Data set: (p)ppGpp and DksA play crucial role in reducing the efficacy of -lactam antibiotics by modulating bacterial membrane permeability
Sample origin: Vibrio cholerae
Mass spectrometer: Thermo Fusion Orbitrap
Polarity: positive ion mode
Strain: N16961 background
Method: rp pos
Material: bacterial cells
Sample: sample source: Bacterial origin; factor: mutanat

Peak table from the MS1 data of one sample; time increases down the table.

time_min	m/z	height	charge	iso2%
1.28	181.0288	4.4e3	-	-
1.28	431.0681	4.4e3	-	-
1.31	330.0731	4.2e4	1	-
1.31	251.0697	3.4e4	-	-
1.31	132.9583	3.1e4	-	-
1.31	166.0533	1.6e4	-	-
1.31	273.1673	6.1e3	-	-
1.31	442.1144	4.1e3	-	-
1.31	143.9590	3.2e3	-	-
1.34	172.0403	1.4e4	-	-
1.34	303.1663	9.1e3	-	-
1.34	286.0898	7.7e3	-	-
1.34	309.0891	5.8e3	-	-
1.34	236.0765	4.8e3	-	-
1.34	306.2429	3.8e3	-	-
1.37	145.1336	2.4e4	-	-
1.37	148.0428	2.4e4	-	-
1.37	125.0383	2.1e4	-	-
1.37	168.0655	1.8e4	-	-
1.37	207.0798	1.8e4	-	-
1.37	365.0494	1.1e4	-	-
1.37	384.2747	7.8e3	-	-
1.37	289.1507	6.8e3	-	-
1.37	410.2539	4.3e3	-	-
1.40	680.1101	2.6e4	1	-
1.40	398.2903	1.5e4	-	-
1.40	702.0922	8.7e3	-	-
1.40	448.0179	5.8e3	-	-
1.40	239.1489	4.1e3	-	-
1.40	387.0508	4.1e3	-	-
1.40	155.1341	3.5e3	-	-
1.40	243.1955	3.1e3	-	-
1.43	97.0649	1.4e4	-	-
1.43	149.1325	8.5e3	-	-
1.43	333.1770	6.3e3	-	-
1.43	408.0294	5.8e3	-	-
1.43	269.1608	4.2e3	-	-
1.43	218.2196	3.7e3	-	-
1.46	220.0816	4.0e4	1	-
1.46	433.2043	1.3e4	-	-
1.46	406.1458	1.0e4	-	-
1.46	276.1079	6.2e3	-	-
1.46	366.0700	6.2e3	-	-
1.46	131.0340	5.1e3	-	-
1.46	136.0757	3.3e3	-	-
1.49	130.9652	1.4e4	-	-
1.49	357.0670	7.6e3	-	-
1.49	110.1046	7.1e3	-	-
1.49	107.0493	6.8e3	-	-
1.49	193.1208	4.4e3	-	-
1.49	112.0506	4.0e3	-	-
1.49	120.0198	3.4e3	-	-
1.52	249.1850	1.7e4	-	-
1.52	267.1320	9.0e3	-	-
1.52	79.0544	7.4e3	-	-
1.52	203.1795	7.1e3	-	-
1.52	278.1833	5.3e3	-	-
1.52	313.2141	3.8e3	-	-
1.55	157.1587	2.0e4	-	-
1.55	129.0183	9.7e3	-	-
1.55	217.1678	6.2e3	-	-
1.55	167.9716	5.8e3	-	-
1.55	236.9982	5.3e3	-	-
1.55	163.9403	5.1e3	-	-
1.55	194.1621	5.1e3	-	-
1.55	175.0237	4.9e3	-	-
1.55	121.0166	4.9e3	-	-
1.55	74.0683	4.5e3	-	-
1.55	520.1391	4.3e3	-	-
1.55	195.1380	4.2e3	-	-
1.55	147.0289	4.0e3	-	-
1.55	117.0547	3.9e3	-	-
1.55	617.1970	3.5e3	-	-
1.58	374.0975	3.4e4	-	-
1.58	148.9758	3.2e4	-	-
1.58	205.1183	2.3e4	-	-
1.58	205.0707	1.8e4	-	-
1.58	187.0601	1.2e4	-	-
1.58	161.0961	6.3e3	-	-
1.58	431.0858	5.2e3	-	-
1.58	187.1693	4.4e3	-	-
1.58	469.0990	4.4e3	-	-
1.58	262.9979	4.2e3	-	-
1.58	236.2090	3.9e3	-	-
1.58	143.0327	3.2e3	-	-
1.58	112.0839	3.1e3	-	-
1.58	189.1122	3.0e3	-	-
1.61	75.0442	2.3e4	-	-
1.61	111.0234	2.2e4	-	-
1.61	97.1013	2.0e4	-	-
1.61	240.1078	1.3e4	-	-
1.61	210.0608	1.1e4	-	-
1.61	229.2162	1.1e4	-	-
1.61	261.0371	9.5e3	-	-
1.61	108.0809	7.6e3	-	-
1.61	276.9868	7.2e3	-	-
1.61	307.0337	4.7e3	-	-
1.61	203.1642	4.1e3	-	-
1.61	173.1284	4.0e3	-	-
1.61	107.0010	3.7e3	-	-
1.64	247.1289	3.2e4	-	-
1.64	224.0670	1.5e4	-	-
1.64	169.1223	1.4e4	-	-
1.64	159.1128	1.0e4	-	-
1.64	129.0543	6.3e3	-	-
1.64	146.0812	5.4e3	-	-
1.64	84.0809	4.9e3	-	-
1.64	169.0860	4.4e3	-	-
1.67	234.0972	2.2e4	-	-
1.67	85.0649	1.6e4	-	-
1.67	299.2581	1.2e4	-	-
1.67	185.1900	1.1e4	-	-
1.67	375.1018	5.8e3	-	-
1.67	345.2247	4.6e3	-	-
1.67	251.2007	3.9e3	-	-
1.67	95.0493	3.8e3	-	-
1.67	163.0391	3.8e3	-	-
1.67	141.0139	3.1e3	-	-
1.70	372.1059	3.3e4	-	-
1.70	130.9652	1.4e4	-	-
1.70	320.1454	1.0e4	-	-
1.70	296.0635	9.4e3	-	-
1.70	143.0816	4.3e3	-	-
1.70	247.0926	4.2e3	-	-
1.73	175.0017	3.4e4	-	-
1.73	138.0429	2.6e4	-	-
1.73	101.0962	2.4e4	-	-
1.73	433.2787	1.8e4	-	-
1.73	419.2629	1.1e4	-	-
1.73	311.0402	1.1e4	-	-
1.73	266.0884	9.9e3	-	-
1.73	220.9982	7.2e3	-	-
1.73	193.1222	6.8e3	-	-
1.73	131.1067	5.8e3	-	-
1.73	243.2319	5.7e3	-	-
1.73	411.2968	4.4e3	-	-
1.73	95.0605	4.3e3	-	-
1.73	131.9505	3.6e3	-	-
1.76	246.1448	2.5e4	-	-
1.76	141.0908	1.1e4	-	-
1.76	197.1900	8.9e3	-	-
1.76	298.0861	8.7e3	-	-
1.76	181.0097	8.2e3	-	-
1.76	298.1146	6.9e3	-	-
1.76	373.0807	5.9e3	-	-
1.76	175.1329	5.7e3	-	-
1.76	187.1078	5.4e3	-	-
1.76	276.1555	4.9e3	-	-
1.76	81.0530	4.2e3	-	-
1.79	180.0879	2.7e4	-	-
1.79	299.0793	1.6e4	-	-
1.79	356.0692	1.2e4	-	-
1.79	132.9983	7.8e3	-	-
1.79	137.0598	6.5e3	-	-
1.79	237.1848	5.7e3	-	-
1.79	86.0602	5.6e3	-	-
1.79	203.1431	4.8e3	-	-
1.79	227.1642	4.1e3	-	-
1.79	282.2793	3.9e3	-	-
1.79	313.2140	3.9e3	-	-
1.82	152.0319	2.9e4	-	-
1.82	163.0616	1.4e4	-	-
1.82	82.0734	1.2e4	-	-
1.82	184.9693	7.5e3	-	-
1.82	223.1604	6.2e3	-	-
1.82	331.1613	5.5e3	-	-
1.82	172.1413	5.2e3	-	-
1.82	118.0686	5.0e3	-	-
1.82	155.1342	4.7e3	-	-
1.82	241.2527	4.0e3	-	-
1.82	173.0793	3.3e3	-	-
1.85	463.1308	1.5e4	-	-
1.85	184.0580	1.0e4	-	-
1.85	185.1284	7.8e3	-	-
1.85	360.1878	7.3e3	-	-
1.85	297.2789	5.7e3	-	-
1.85	93.0128	5.7e3	-	-
1.85	179.1066	5.2e3	-	-
1.85	224.0778	5.0e3	-	-
1.85	236.1727	3.9e3	-	-
1.85	173.0808	3.1e3	-	-
1.85	126.0995	2.9e3	-	-
1.87	233.1133	8.5e3	-	-
1.87	290.1348	7.8e3	-	-
1.87	125.1326	7.2e3	-	-
1.87	217.1071	6.2e3	-	-
1.87	333.1769	4.9e3	-	-
1.87	175.1482	4.7e3	-	-
1.87	594.1584	4.4e3	-	-
1.87	100.1122	4.2e3	-	-
1.87	161.1325	3.6e3	-	-
1.90	205.1951	1.9e4	-	-
1.90	255.2683	1.0e4	-	-
1.90	183.1016	9.8e3	-	-
1.90	227.9383	8.9e3	-	-
1.90	107.9669	5.4e3	-	-
1.90	189.0006	5.1e3	-	-
1.90	103.0391	4.9e3	-	-
1.90	306.1660	3.9e3	-	-
1.90	321.3194	3.7e3	-	-
1.90	70.0653	3.4e3	-	-
1.93	234.2428	4.1e4	-	-
1.93	331.2843	1.7e4	-	-
1.93	87.0442	1.5e4	-	-
1.93	134.9869	1.2e4	-	-
1.93	464.1308	5.6e3	-	-
1.93	368.0855	5.3e3	-	-
1.93	226.1591	4.9e3	-	-
1.93	252.1887	4.5e3	-	-
1.93	129.0545	4.3e3	-	-
1.93	177.1275	4.1e3	-	-
1.93	96.0890	4.0e3	-	-
1.93	255.1955	3.6e3	-	-
1.93	128.1071	3.4e3	-	-
1.96	113.0962	2.6e4	-	-
1.96	285.2789	1.6e4	-	-
1.96	136.9532	1.2e4	-	-
1.96	163.1118	9.9e3	-	-
1.96	71.0493	8.4e3	-	-
1.96	374.1030	8.0e3	-	-
1.96	211.2057	7.7e3	-	-
1.96	332.1453	7.5e3	-	-
1.96	117.1023	6.5e3	-	-
1.96	223.1602	6.5e3	-	-
1.96	300.0613	6.2e3	-	-
1.96	191.1794	5.9e3	-	-
1.96	155.0703	5.5e3	-	-
1.96	199.1329	5.3e3	-	-
1.96	136.1203	4.4e3	-	-
1.96	181.0288	4.2e3	-	-
1.96	257.2112	3.8e3	-	-
1.96	118.0500	3.5e3	-	-
1.99	119.0856	1.3e4	-	-
1.99	277.2487	8.0e3	-	-
1.99	166.0724	7.2e3	-	-
1.99	361.2082	7.2e3	-	-
1.99	163.1482	5.9e3	-	-
1.99	159.0652	5.4e3	-	-
1.99	201.1849	5.2e3	-	-
1.99	253.2526	5.1e3	-	-
1.99	74.0683	4.3e3	-	-
1.99	121.0166	4.1e3	-	-
1.99	113.0234	4.0e3	-	-
1.99	263.2493	4.0e3	-	-
1.99	152.0165	2.9e3	-	-
2.02	278.5726	2.7e4	-	-
2.02	266.0424	1.9e4	-	-
2.02	269.2114	1.3e4	-	-
2.02	270.0138	1.3e4	-	-
2.02	164.9481	5.8e3	-	-
2.02	166.9864	4.6e3	-	-
2.02	142.1308	4.5e3	-	-
2.02	242.2196	3.9e3	-	-
2.02	359.3157	3.8e3	-	-
2.02	332.2878	3.7e3	-	-
2.02	288.1666	2.7e3	-	-
2.05	165.0910	3.9e4	-	-
2.05	139.0503	1.5e4	-	-
2.05	130.9652	1.4e4	-	-
2.05	170.0812	9.8e3	-	-
2.05	556.1378	9.4e3	-	-
2.05	235.2462	7.6e3	-	-
2.05	248.9674	6.8e3	-	-
2.05	135.9454	6.4e3	-	-
2.05	193.0287	5.1e3	-	-
2.05	91.0544	4.8e3	-	-
2.05	236.2091	4.0e3	-	-
2.05	112.0839	3.6e3	-	-
2.05	175.1109	3.1e3	-	-
2.05	227.1643	2.8e3	-	-
2.08	299.0618	2.5e4	-	-
2.08	143.1431	2.0e4	-	-
2.08	269.2476	1.6e4	-	-
2.08	203.0855	1.3e4	-	-
2.08	152.9975	1.2e4	-	-
2.08	468.1019	6.8e3	-	-
2.08	455.4074	4.8e3	-	-
2.08	153.0339	3.9e3	-	-
2.11	217.1183	4.0e4	-	-
2.11	129.0911	1.6e4	-	-
2.11	190.0710	1.2e4	-	-
2.11	188.1156	1.1e4	-	-
2.11	93.0700	9.6e3	-	-
2.11	354.0575	8.5e3	-	-
2.11	203.0811	7.6e3	-	-
2.11	165.1387	6.8e3	-	-
2.11	126.0550	6.5e3	-	-
2.11	165.1275	5.3e3	-	-
2.11	225.1487	4.0e3	-	-
2.11	142.1672	4.0e3	-	-
2.11	267.1957	3.0e3	-	-
2.14	133.0860	3.3e4	-	-
2.14	271.2632	2.3e4	-	-
2.14	212.0530	1.4e4	-	-
2.14	169.1587	1.2e4	-	-
2.14	159.1380	1.2e4	-	-
2.14	133.1011	1.1e4	-	-
2.14	173.1536	7.3e3	-	-
2.14	258.2509	5.5e3	-	-
2.14	177.9924	5.4e3	-	-
2.14	129.0546	5.3e3	-	-
2.14	215.2006	4.6e3	-	-
2.14	361.1719	3.4e3	-	-
2.17	279.0292	3.8e4	-	-
2.17	115.0391	3.4e4	-	-
2.17	290.9798	3.2e4	-	-
2.17	311.0554	2.8e4	-	-
2.17	174.9914	2.7e4	-	-
2.17	218.9587	2.4e4	-	-
2.17	207.0080	2.0e4	-	-
2.17	321.9982	1.9e4	-	-
2.17	205.1183	1.8e4	-	-
2.17	293.0448	1.8e4	-	-
2.17	220.9970	1.1e4	-	-
2.17	296.9894	1.0e4	-	-
2.17	259.1037	8.0e3	-	-
2.17	193.0020	6.2e3	-	-
2.17	75.0806	6.0e3	-	-
2.17	188.9975	6.0e3	-	-
2.17	239.0343	5.5e3	-	-
2.17	208.9299	5.3e3	-	-
2.17	405.2065	5.0e3	-	-
2.17	186.1601	4.5e3	-	-
2.17	203.1391	4.4e3	-	-
2.17	229.1799	4.2e3	-	-
2.17	256.1601	4.1e3	-	-
2.17	175.1118	4.1e3	-	-
2.17	179.1795	3.9e3	-	-
2.17	142.9481	3.8e3	-	-
2.17	251.2007	3.7e3	-	-
2.17	100.0758	3.3e3	-	-
2.17	270.2510	3.2e3	-	-
2.20	259.0299	3.6e4	-	-
2.20	162.9978	3.4e4	-	-
2.20	297.0398	3.0e4	-	-
2.20	281.0245	2.1e4	-	-
2.20	221.0237	1.8e4	-	-
2.20	307.9825	1.6e4	-	-
2.20	187.0088	1.4e4	-	-
2.20	415.0161	1.4e4	-	-
2.20	119.0340	1.4e4	-	-
2.20	249.9771	1.3e4	-	-
2.20	167.1431	1.1e4	-	-
2.20	73.0286	1.0e4	-	-
2.20	179.0131	8.9e3	-	-
2.20	205.0194	7.8e3	-	-
2.20	235.9615	6.9e3	-	-
2.20	156.9808	6.7e3	-	-
2.20	223.1598	5.8e3	-	-
2.20	281.0120	5.7e3	-	-
2.20	378.9885	5.5e3	-	-
2.20	171.1016	5.4e3	-	-
2.20	139.1393	4.4e3	-	-
2.20	375.2239	4.2e3	-	-
2.20	442.3012	4.1e3	-	-
2.20	169.0860	3.8e3	-	-
2.20	306.2429	3.2e3	-	-
2.20	271.0062	3.0e3	-	-
2.20	142.9386	2.9e3	-	-
2.23	123.1169	2.8e4	1	-
2.23	286.0897	1.4e4	-	-
2.23	373.1899	7.5e3	-	-
2.23	477.2277	7.1e3	-	-
2.23	189.0069	6.1e3	-	-
2.23	272.2666	5.2e3	-	-
2.23	146.9376	4.4e3	-	-
2.23	89.1075	3.4e3	-	-
2.26	145.1224	2.2e4	-	-
2.26	151.0754	1.4e4	-	-
2.26	256.9905	7.9e3	-	-
2.26	392.2878	4.3e3	-	-
2.29	390.1110	1.8e4	-	-
2.29	167.0554	1.2e4	-	-
2.29	269.1608	1.0e4	-	-
2.29	260.1970	9.5e3	-	-
2.29	288.1555	6.4e3	-	-
2.29	307.1905	6.1e3	-	-
2.29	464.1310	4.5e3	-	-
2.29	239.1489	4.0e3	-	-
2.32	217.2162	3.1e4	1	-
2.32	105.0034	2.3e4	-	-
2.32	177.9560	1.6e4	-	-
2.32	183.1744	1.5e4	-	-
2.32	348.0704	1.2e4	-	-
2.32	310.0956	7.6e3	-	-
2.32	232.1292	6.7e3	-	-
2.32	240.1652	5.8e3	-	-
2.32	302.1716	4.9e3	-	-
2.32	322.1068	4.9e3	-	-
2.32	216.1707	4.7e3	-	-
2.32	313.2141	4.4e3	-	-
2.32	267.2319	3.5e3	-	-
2.35	462.1467	4.2e4	1	-
2.35	148.9758	3.3e4	-	-
2.35	277.1799	2.2e4	-	-
2.35	125.0026	9.5e3	-	-
2.35	374.1033	9.4e3	-	-
2.35	189.1234	7.8e3	-	-
2.35	227.9383	7.4e3	-	-
2.35	184.9693	6.8e3	-	-
